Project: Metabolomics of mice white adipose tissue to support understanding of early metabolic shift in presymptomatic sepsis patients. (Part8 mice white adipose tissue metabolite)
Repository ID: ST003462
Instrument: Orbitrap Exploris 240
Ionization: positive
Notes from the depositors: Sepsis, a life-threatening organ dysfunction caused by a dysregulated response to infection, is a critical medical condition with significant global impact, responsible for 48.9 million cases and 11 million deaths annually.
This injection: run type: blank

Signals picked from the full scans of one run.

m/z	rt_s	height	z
181.987	778	5.0e4	-
535.335	779	9.4e4	-
337.272	779	8.2e4	-
279.232	779	7.5e4	-
551.345	779	5.9e4	-
104.071	779	5.2e4	-
300.290	780	7.8e4	-
213.160	780	6.0e4	-
184.144	780	5.9e4	-
566.570	780	5.4e4	-
579.361	781	8.1e4	-
121.101	781	7.8e4	-
88.087	781	6.6e4	-
601.374	781	6.4e4	-
522.753	781	6.4e4	-
628.382	781	5.2e4	-
374.307	781	1.5e5	-
683.543	781	1.1e5	-
187.096	781	8.0e4	-
445.288	781	7.2e4	-
448.349	781	6.1e4	-
469.329	781	5.6e4	-
241.180	781	5.0e4	-
239.237	782	2.0e5	-
144.066	782	8.9e4	-
489.314	782	7.6e4	-
596.510	782	6.2e4	-
311.294	782	5.9e4	-
362.327	783	2.4e5	-
379.263	783	8.6e4	-
184.133	783	6.4e4	-
595.372	783	6.4e4	-
135.102	783	5.9e4	-
330.009	783	5.9e4	-
733.557	783	5.2e4	-
454.767	783	5.1e4	-
270.279	783	1.4e5	-
555.354	783	8.0e4	-
257.247	783	7.5e4	-
631.894	783	6.9e4	-
700.261	783	5.9e4	-
584.473	784	2.5e5	1
333.290	784	7.8e4	-
331.889	784	7.8e4	-
136.990	784	7.1e4	-
142.123	784	6.3e4	-
85.101	784	6.2e4	-
760.463	784	6.2e4	-
133.959	784	6.2e4	-
415.211	785	9.6e4	-
153.127	785	7.6e4	-
206.988	785	7.3e4	-
158.118	785	6.4e4	-
148.097	785	6.0e4	-
130.123	785	5.0e4	-
73.969	785	7.0e4	-
394.353	786	7.2e4	-
511.327	786	5.3e4	-
549.416	786	5.2e4	-
587.868	787	8.2e4	-
422.311	787	7.6e4	-
315.253	787	7.2e4	-
608.385	787	6.4e4	-
719.703	787	6.1e4	-
632.277	787	5.1e4	-
716.553	787	9.5e4	-
541.450	787	8.2e4	-
97.101	787	6.1e4	-
181.987	787	5.8e4	-
281.210	787	5.6e4	-
477.301	788	8.7e4	-
129.048	788	7.2e4	-
503.799	788	6.7e4	-
431.777	788	6.3e4	-
653.407	788	6.1e4	-
761.586	788	6.0e4	-
429.369	789	8.7e4	-
359.243	789	8.0e4	-
243.195	789	6.8e4	-
154.123	789	6.7e4	-
347.125	789	5.5e4	-
150.112	789	7.5e4	-
299.014	789	6.6e4	-
522.597	789	6.4e4	-
115.039	790	1.4e5	-
672.525	790	1.4e5	1
213.160	790	7.0e4	-
152.107	790	6.7e4	-
513.416	790	6.1e4	-
215.126	791	7.1e4	-
350.327	791	7.1e4	-
497.425	791	6.9e4	-
155.047	791	6.8e4	-
551.345	791	6.5e4	-
221.154	791	6.1e4	-
434.852	791	5.9e4	-
278.246	791	5.9e4	-
617.384	791	5.2e4	-
601.374	791	6.6e4	-
168.102	791	6.4e4	-
